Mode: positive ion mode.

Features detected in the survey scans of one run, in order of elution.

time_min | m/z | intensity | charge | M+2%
3.16 | 123.564 | 1.0e6 | - | -
3.16 | 433.331 | 9.3e5 | 1 | -
3.16 | 281.922 | 6.4e5 | - | -
3.16 | 145.375 | 6.3e5 | - | -
3.16 | 215.980 | 4.5e5 | - | -
3.16 | 282.930 | 4.2e5 | - | -
3.16 | 215.982 | 3.9e5 | - | -
3.16 | 461.363 | 3.6e5 | - | -
3.16 | 191.055 | 3.6e5 | - | -
3.16 | 219.951 | 3.2e5 | - | -
3.16 | 295.852 | 3.0e5 | - | -
3.16 | 272.258 | 2.5e5 | - | -
3.16 | 172.956 | 2.0e5 | - | -
3.16 | 209.658 | 1.9e5 | - | -
3.16 | 171.993 | 1.4e5 | - | -
3.21 | 213.983 | 1.1e6 | - | -
3.21 | 228.986 | 1.1e6 | - | -
3.21 | 214.003 | 9.1e5 | - | -
3.21 | 215.983 | 6.8e5 | - | -
3.21 | 360.150 | 5.6e5 | - | -
3.21 | 333.962 | 5.0e5 | - | -
3.21 | 283.263 | 4.9e5 | - | -
3.21 | 286.881 | 4.8e5 | - | -
3.21 | 204.967 | 4.8e5 | - | -
3.21 | 214.090 | 3.5e5 | - | -
3.21 | 294.863 | 3.3e5 | - | -
3.21 | 195.086 | 2.9e5 | - | -
3.21 | 269.247 | 2.7e5 | - | -
3.21 | 223.677 | 2.2e5 | - | -
3.21 | 188.978 | 2.0e5 | - | -
3.21 | 171.992 | 1.9e5 | - | -
3.26 | 225.987 | 1.1e6 | - | -
3.26 | 223.988 | 1.1e6 | - | -
3.26 | 239.225 | 9.0e5 | - | -
3.26 | 278.949 | 6.8e5 | - | -
3.26 | 217.003 | 5.6e5 | - | -
3.26 | 195.993 | 4.2e5 | - | -
3.26 | 186.058 | 4.2e5 | - | -
3.26 | 203.983 | 4.1e5 | - | -
3.26 | 200.990 | 4.1e5 | - | -
3.26 | 289.980 | 3.6e5 | - | -
3.26 | 241.222 | 3.5e5 | - | -
3.26 | 241.216 | 3.4e5 | - | -
3.26 | 204.087 | 3.3e5 | - | -
3.26 | 286.972 | 3.0e5 | - | -
3.26 | 262.998 | 2.8e5 | - | -
3.26 | 227.200 | 2.4e5 | - | -
3.26 | 223.963 | 1.9e5 | - | -
3.26 | 311.294 | 1.8e5 | - | -
3.31 | 282.910 | 1.3e6 | - | -
3.31 | 277.965 | 1.1e6 | - | -
3.31 | 242.982 | 7.5e5 | - | -
3.31 | 213.018 | 6.6e5 | - | -
3.31 | 238.928 | 6.5e5 | - | -
3.31 | 226.996 | 6.2e5 | - | -
3.31 | 279.988 | 6.0e5 | - | -
3.31 | 266.244 | 5.5e5 | - | -
3.31 | 197.993 | 4.8e5 | - | -
3.31 | 184.961 | 4.5e5 | - | -
3.31 | 180.990 | 4.0e5 | - | -
3.31 | 209.661 | 3.8e5 | - | -
3.31 | 235.980 | 3.7e5 | - | -
3.31 | 172.977 | 3.4e5 | - | -
3.31 | 266.938 | 3.2e5 | - | -
3.31 | 232.967 | 3.0e5 | - | -
3.31 | 280.962 | 2.8e5 | - | -
3.31 | 187.959 | 2.6e5 | - | -
3.31 | 229.975 | 2.4e5 | - | -
3.31 | 195.086 | 2.2e5 | - | -
3.31 | 224.995 | 2.1e5 | - | -
3.31 | 207.985 | 2.1e5 | - | -
3.31 | 236.149 | 1.8e5 | - | -
3.31 | 228.980 | 1.8e5 | - | -
3.37 | 199.029 | 1.3e6 | - | -
3.37 | 113.992 | 8.1e5 | - | -
3.37 | 217.003 | 7.9e5 | - | -
3.37 | 198.097 | 7.5e5 | - | -
3.37 | 158.961 | 7.1e5 | - | -
3.37 | 204.967 | 6.4e5 | - | -
3.37 | 230.982 | 5.0e5 | - | -
3.37 | 280.995 | 4.6e5 | - | -
3.37 | 202.951 | 3.6e5 | - | -
3.37 | 284.911 | 3.5e5 | - | -
3.37 | 253.965 | 2.6e5 | - | -
3.37 | 139.988 | 2.5e5 | - | -
3.37 | 249.996 | 2.4e5 | - | -
3.37 | 172.977 | 1.9e5 | - | -
3.37 | 232.980 | 1.9e5 | - | -
3.37 | 118.470 | 1.7e5 | - | -
3.42 | 145.375 | 1.2e6 | - | -
3.42 | 264.934 | 1.1e6 | - | -
3.42 | 279.159 | 1.0e6 | - | -
3.42 | 186.981 | 1.0e6 | - | -
3.42 | 277.965 | 7.8e5 | - | -
3.42 | 333.962 | 7.0e5 | - | -
3.42 | 307.083 | 6.9e5 | - | -
3.42 | 304.175 | 6.8e5 | - | -
3.42 | 270.977 | 6.1e5 | - | -
3.42 | 321.998 | 5.3e5 | - | -
3.42 | 345.894 | 5.2e5 | - | -
3.42 | 203.983 | 3.7e5 | - | -
3.42 | 432.903 | 3.4e5 | - | -
3.42 | 242.024 | 2.9e5 | - | -
3.42 | 250.972 | 2.8e5 | - | -
3.42 | 331.885 | 2.8e5 | - | -
3.42 | 314.916 | 2.6e5 | - | -
3.42 | 239.935 | 2.4e5 | - | -
3.42 | 100.655 | 1.3e5 | - | -
3.47 | 225.987 | 1.2e6 | - | -
3.47 | 182.985 | 1.1e6 | - | -
3.47 | 226.012 | 1.1e6 | - | -
3.47 | 224.996 | 1.0e6 | - | -
3.47 | 226.996 | 8.9e5 | - | -
3.47 | 167.013 | 7.9e5 | - | -
3.47 | 286.881 | 5.9e5 | - | -
3.47 | 200.972 | 4.7e5 | - | -
3.47 | 187.960 | 4.5e5 | - | -
3.47 | 141.958 | 4.2e5 | - | -
3.47 | 228.992 | 3.6e5 | - | -
3.47 | 296.960 | 2.5e5 | - | -
3.47 | 190.979 | 2.3e5 | - | -
3.47 | 301.888 | 2.0e5 | - | -
3.47 | 246.977 | 1.9e5 | - | -
3.52 | 169.977 | 5.1e5 | - | -
3.52 | 358.925 | 3.2e5 | - | -
3.52 | 374.897 | 3.0e5 | - | -
3.52 | 181.988 | 2.6e5 | - | -
3.52 | 188.960 | 1.7e5 | - | -
3.58 | 279.095 | 8.1e5 | - | -
3.58 | 228.984 | 6.6e5 | - | -
3.58 | 316.914 | 2.9e5 | - | -
3.58 | 150.058 | 2.8e5 | - | -
3.58 | 262.074 | 2.7e5 | - | -
3.63 | 295.094 | 1.2e6 | - | -
3.63 | 295.091 | 8.3e5 | - | -
3.63 | 145.374 | 6.5e5 | - | -
3.63 | 301.083 | 3.9e5 | - | -
3.63 | 140.052 | 2.8e5 | - | -
3.63 | 214.003 | 2.6e5 | - | -
3.63 | 140.053 | 2.4e5 | - | -
3.68 | 201.976 | 5.0e5 | - | -
3.68 | 147.548 | 2.0e5 | - | -
3.73 | 303.878 | 2.6e5 | - | -
3.73 | 241.216 | 2.6e5 | - | -
3.79 | 145.372 | 1.2e6 | - | -
3.79 | 266.244 | 1.2e6 | - | -
3.79 | 278.949 | 4.0e5 | - | -
3.79 | 202.951 | 3.6e5 | - | -
3.79 | 229.987 | 2.6e5 | - | -
3.79 | 241.883 | 2.3e5 | - | -
3.79 | 215.016 | 1.6e5 | - | -
3.84 | 254.949 | 1.1e6 | - | -
3.84 | 304.891 | 1.1e6 | - | -
3.84 | 145.372 | 9.9e5 | - | -
3.84 | 113.992 | 9.9e5 | - | -
3.84 | 224.012 | 8.6e5 | - | -
3.84 | 204.967 | 7.8e5 | - | -
3.84 | 213.018 | 6.5e5 | - | -
3.84 | 258.886 | 5.9e5 | - | -
3.84 | 237.938 | 4.4e5 | - | -
3.84 | 286.140 | 3.9e5 | - | -
3.84 | 180.990 | 3.9e5 | - | -
3.84 | 234.943 | 3.8e5 | - | -
3.84 | 304.931 | 3.6e5 | - | -
3.84 | 291.950 | 3.3e5 | - | -
3.84 | 224.988 | 3.2e5 | - | -
3.84 | 154.990 | 2.8e5 | - | -
3.84 | 243.978 | 2.8e5 | - | -
3.84 | 171.992 | 2.5e5 | - | -
3.84 | 100.655 | 2.1e5 | - | -
3.84 | 202.987 | 2.1e5 | - | -
3.84 | 243.002 | 1.4e5 | - | -
3.89 | 277.965 | 1.0e6 | - | -
3.89 | 304.175 | 5.9e5 | - | -
3.89 | 325.113 | 4.0e5 | - | -
3.89 | 207.985 | 3.7e5 | - | -
3.89 | 228.983 | 3.6e5 | - | -
3.89 | 308.978 | 3.1e5 | - | -
3.89 | 262.998 | 3.1e5 | - | -
3.89 | 216.967 | 2.8e5 | - | -
3.89 | 353.866 | 2.8e5 | - | -
3.89 | 188.978 | 2.5e5 | - | -
3.89 | 274.972 | 2.4e5 | - | -
3.89 | 269.247 | 2.4e5 | - | -
3.89 | 154.990 | 1.9e5 | - | -
3.94 | 307.096 | 1.0e6 | - | -
3.94 | 184.961 | 5.3e5 | - | -
3.94 | 287.980 | 4.8e5 | - | -
3.94 | 202.078 | 3.9e5 | - | -
3.94 | 301.888 | 3.7e5 | - | -
3.94 | 255.232 | 3.7e5 | - | -
3.94 | 158.002 | 3.3e5 | - | -
3.94 | 253.965 | 3.0e5 | - | -
3.94 | 214.089 | 2.8e5 | - | -
3.94 | 321.014 | 2.7e5 | - | -
3.94 | 181.988 | 2.7e5 | - | -
3.94 | 217.002 | 2.5e5 | - | -
3.94 | 245.993 | 2.4e5 | - | -
3.94 | 558.088 | 2.4e5 | - | -
3.94 | 208.944 | 2.0e5 | - | -
3.94 | 276.896 | 2.0e5 | - | -
3.94 | 271.227 | 1.7e5 | - | -
4.00 | 158.961 | 8.0e5 | - | -
4.00 | 279.988 | 7.6e5 | - | -
4.00 | 210.061 | 7.3e5 | - | -
4.00 | 316.914 | 6.8e5 | - | -
4.00 | 200.972 | 6.4e5 | - | -
4.00 | 242.982 | 5.0e5 | - | -
4.00 | 328.064 | 4.0e5 | - | -
4.00 | 454.884 | 3.7e5 | - | -
4.00 | 213.983 | 3.0e5 | - | -
4.00 | 218.011 | 2.9e5 | - | -
4.00 | 224.988 | 2.3e5 | - | -
4.00 | 200.996 | 2.2e5 | - | -
4.00 | 262.987 | 2.2e5 | - | -
4.00 | 283.914 | 1.9e5 | - | -
4.00 | 269.211 | 1.9e5 | - | -
4.00 | 224.185 | 1.5e5 | - | -
4.05 | 145.372 | 9.3e5 | - | -
4.05 | 217.003 | 7.0e5 | - | -
4.05 | 266.938 | 4.9e5 | - | -
4.05 | 307.083 | 4.8e5 | - | -
4.05 | 280.995 | 4.7e5 | - | -
4.05 | 304.931 | 4.0e5 | - | -
4.05 | 238.935 | 3.7e5 | - | -
4.05 | 308.900 | 2.9e5 | - | -
4.05 | 232.962 | 2.9e5 | - | -
4.05 | 242.051 | 2.8e5 | - | -
4.05 | 257.928 | 2.7e5 | - | -
4.05 | 195.086 | 2.4e5 | - | -
4.10 | 226.012 | 1.3e6 | - | -
4.10 | 266.244 | 1.2e6 | - | -
4.10 | 391.284 | 1.1e6 | 1 | -
4.10 | 113.992 | 1.1e6 | - | -
4.10 | 167.013 | 9.7e5 | - | -
4.10 | 286.881 | 9.1e5 | - | -
4.10 | 200.991 | 6.7e5 | - | -
4.10 | 198.097 | 6.0e5 | - | -
4.10 | 163.060 | 3.9e5 | - | -
4.10 | 186.058 | 3.8e5 | - | -
4.10 | 188.978 | 3.5e5 | - | -
4.10 | 314.967 | 3.3e5 | - | -
4.10 | 191.055 | 2.7e5 | - | -
4.10 | 232.967 | 2.6e5 | - | -
4.10 | 171.993 | 2.2e5 | - | -
4.10 | 208.081 | 2.2e5 | - | -
4.10 | 325.937 | 2.0e5 | - | -
4.10 | 199.989 | 2.0e5 | - | -
4.10 | 113.964 | 1.5e5 | - | -
4.10 | 193.989 | 1.3e5 | - | -
4.15 | 433.331 | 8.4e5 | - | -
4.15 | 279.159 | 6.9e5 | - | -
4.15 | 314.916 | 5.3e5 | - | -
4.15 | 203.982 | 3.3e5 | - | -
4.15 | 204.087 | 3.2e5 | - | -
4.15 | 236.149 | 3.1e5 | - | -
4.15 | 199.975 | 2.6e5 | - | -
4.15 | 225.996 | 2.6e5 | - | -
4.15 | 239.935 | 2.5e5 | - | -
4.15 | 249.970 | 2.4e5 | - | -
4.15 | 176.013 | 2.1e5 | - | -
4.15 | 297.279 | 2.1e5 | - | -
4.15 | 202.987 | 2.0e5 | - | -
4.21 | 224.012 | 1.1e6 | - | -
4.21 | 397.191 | 7.6e5 | - | -
4.21 | 321.111 | 7.5e5 | - | -
4.21 | 306.892 | 6.9e5 | - | -
4.21 | 286.921 | 3.1e5 | - | -
4.21 | 214.090 | 3.0e5 | - | -
4.26 | 307.096 | 7.3e5 | - | -
4.26 | 228.007 | 7.1e5 | - | -
4.26 | 284.911 | 6.2e5 | - | -
4.26 | 331.885 | 5.1e5 | - | -
4.26 | 274.972 | 3.9e5 | - | -
4.26 | 204.087 | 3.5e5 | - | -
4.26 | 228.991 | 3.4e5 | - | -
4.26 | 203.971 | 2.7e5 | - | -
4.26 | 238.943 | 2.6e5 | - | -
4.26 | 203.085 | 2.4e5 | - | -
4.31 | 214.003 | 1.3e6 | - | -
4.31 | 145.371 | 1.3e6 | - | -
4.31 | 204.967 | 1.3e6 | - | -
4.31 | 316.914 | 9.3e5 | - | -
4.31 | 286.881 | 8.8e5 | - | -
4.31 | 238.928 | 7.0e5 | - | -
4.31 | 207.985 | 4.8e5 | - | -
4.31 | 202.951 | 3.7e5 | - | -
4.31 | 257.928 | 2.8e5 | - | -
4.36 | 158.961 | 7.3e5 | - | -
4.36 | 197.993 | 6.7e5 | - | -
4.36 | 328.064 | 5.5e5 | - | -
4.36 | 171.993 | 3.3e5 | - | -
4.36 | 229.987 | 2.9e5 | - | -
4.36 | 288.919 | 2.8e5 | - | -
4.36 | 218.011 | 2.7e5 | - | -
4.36 | 145.930 | 2.2e5 | - | -
4.36 | 203.052 | 1.8e5 | - | -
4.36 | 221.982 | 1.5e5 | - | -
4.41 | 397.191 | 7.2e5 | - | -
4.41 | 213.017 | 6.4e5 | - | -
4.41 | 304.931 | 5.5e5 | - | -
4.41 | 283.910 | 4.5e5 | - | -
4.41 | 158.003 | 4.4e5 | - | -
4.41 | 293.855 | 3.1e5 | - | -
4.41 | 195.086 | 2.8e5 | - | -
4.41 | 232.980 | 2.7e5 | - | -
4.41 | 243.002 | 2.2e5 | - | -
4.41 | 202.987 | 2.2e5 | - | -
4.41 | 335.986 | 2.1e5 | - | -
4.41 | 352.908 | 1.9e5 | - | -
4.41 | 280.162 | 1.9e5 | - | -
4.41 | 139.988 | 1.7e5 | - | -
4.41 | 190.002 | 1.7e5 | - | -
4.41 | 223.673 | 1.5e5 | - | -
4.47 | 200.972 | 9.0e5 | - | -
4.47 | 284.911 | 6.8e5 | - | -
4.47 | 266.938 | 5.6e5 | - | -
4.47 | 255.232 | 4.1e5 | - | -
4.47 | 186.957 | 4.0e5 | - | -
4.47 | 163.060 | 3.7e5 | - | -
4.47 | 158.960 | 3.0e5 | - | -
4.47 | 176.013 | 1.9e5 | - | -
4.47 | 272.902 | 1.9e5 | - | -
4.47 | 275.888 | 1.7e5 | - | -
4.52 | 169.977 | 1.0e6 | - | -
4.52 | 217.003 | 8.2e5 | - | -
4.52 | 235.980 | 7.9e5 | - | -
4.52 | 201.976 | 7.9e5 | - | -
4.52 | 449.814 | 4.8e5 | - | -
4.52 | 202.078 | 4.7e5 | - | -
4.52 | 237.942 | 4.0e5 | - | -
4.52 | 309.937 | 3.9e5 | - | -
4.52 | 181.988 | 3.7e5 | - | -
4.52 | 203.971 | 3.3e5 | - | -
4.52 | 286.972 | 2.6e5 | - | -
4.52 | 327.908 | 2.6e5 | - | -
4.52 | 220.011 | 2.2e5 | - | -
4.52 | 182.962 | 1.3e5 | - | -
4.57 | 224.012 | 1.3e6 | - | -
4.57 | 266.244 | 1.2e6 | - | -
4.57 | 234.943 | 5.4e5 | - | -
4.57 | 228.980 | 3.5e5 | - | -
4.57 | 318.853 | 3.1e5 | - | -
4.57 | 225.996 | 3.1e5 | - | -
4.57 | 241.884 | 3.0e5 | - | -
4.57 | 303.003 | 2.6e5 | - | -
4.57 | 227.200 | 2.6e5 | - | -
4.57 | 201.992 | 1.8e5 | - | -
4.57 | 208.039 | 1.8e5 | - | -
4.62 | 113.992 | 1.1e6 | - | -
4.62 | 228.007 | 7.4e5 | - | -
4.62 | 172.977 | 5.8e5 | - | -
4.62 | 207.985 | 5.2e5 | - | -
4.62 | 239.225 | 4.5e5 | - | -
4.62 | 302.896 | 3.0e5 | - | -
4.62 | 272.258 | 2.8e5 | - | -
4.62 | 366.896 | 2.8e5 | - | -
4.62 | 257.928 | 2.6e5 | - | -
4.62 | 283.912 | 2.5e5 | - | -
4.62 | 233.946 | 2.1e5 | - | -
4.68 | 236.938 | 1.3e6 | 1 | 32
4.68 | 223.988 | 1.0e6 | - | -
4.68 | 332.978 | 8.7e5 | - | -
4.68 | 180.990 | 4.5e5 | - | -
4.68 | 158.003 | 4.4e5 | - | -
4.68 | 471.796 | 4.2e5 | - | -
4.68 | 242.982 | 3.9e5 | - | -
4.68 | 241.216 | 3.2e5 | - | -
4.68 | 253.965 | 2.6e5 | - | -
4.68 | 208.944 | 2.0e5 | - | -
4.73 | 227.980 | 1.1e6 | - | -
4.73 | 169.977 | 1.0e6 | - | -
4.73 | 230.982 | 8.7e5 | - | -
4.73 | 306.892 | 7.9e5 | - | -
4.73 | 258.887 | 6.4e5 | - | -
4.73 | 331.029 | 4.7e5 | - | -
4.73 | 200.988 | 4.1e5 | - | -
4.73 | 214.090 | 4.0e5 | - | -
4.73 | 232.962 | 4.0e5 | - | -
4.73 | 183.986 | 3.8e5 | - | -
4.73 | 243.978 | 3.4e5 | - | -
4.73 | 300.290 | 2.8e5 | - | -
4.73 | 280.915 | 2.7e5 | - | -
4.73 | 180.087 | 2.4e5 | - | -
4.73 | 369.160 | 2.1e5 | - | -
4.73 | 208.081 | 2.1e5 | - | -
4.73 | 252.954 | 2.0e5 | - | -
4.73 | 276.897 | 2.0e5 | - | -
4.73 | 113.964 | 1.9e5 | - | -
4.73 | 172.956 | 1.6e5 | - | -
4.78 | 214.003 | 1.2e6 | - | -
4.78 | 203.983 | 1.1e6 | - | -
4.78 | 279.159 | 9.7e5 | - | -
4.78 | 235.980 | 6.1e5 | - | -
4.78 | 213.018 | 6.0e5 | - | -
4.78 | 158.961 | 5.4e5 | - | -
4.78 | 403.809 | 4.4e5 | - | -
4.78 | 255.232 | 4.0e5 | - | -
4.78 | 254.948 | 3.7e5 | - | -
4.78 | 271.964 | 3.1e5 | - | -
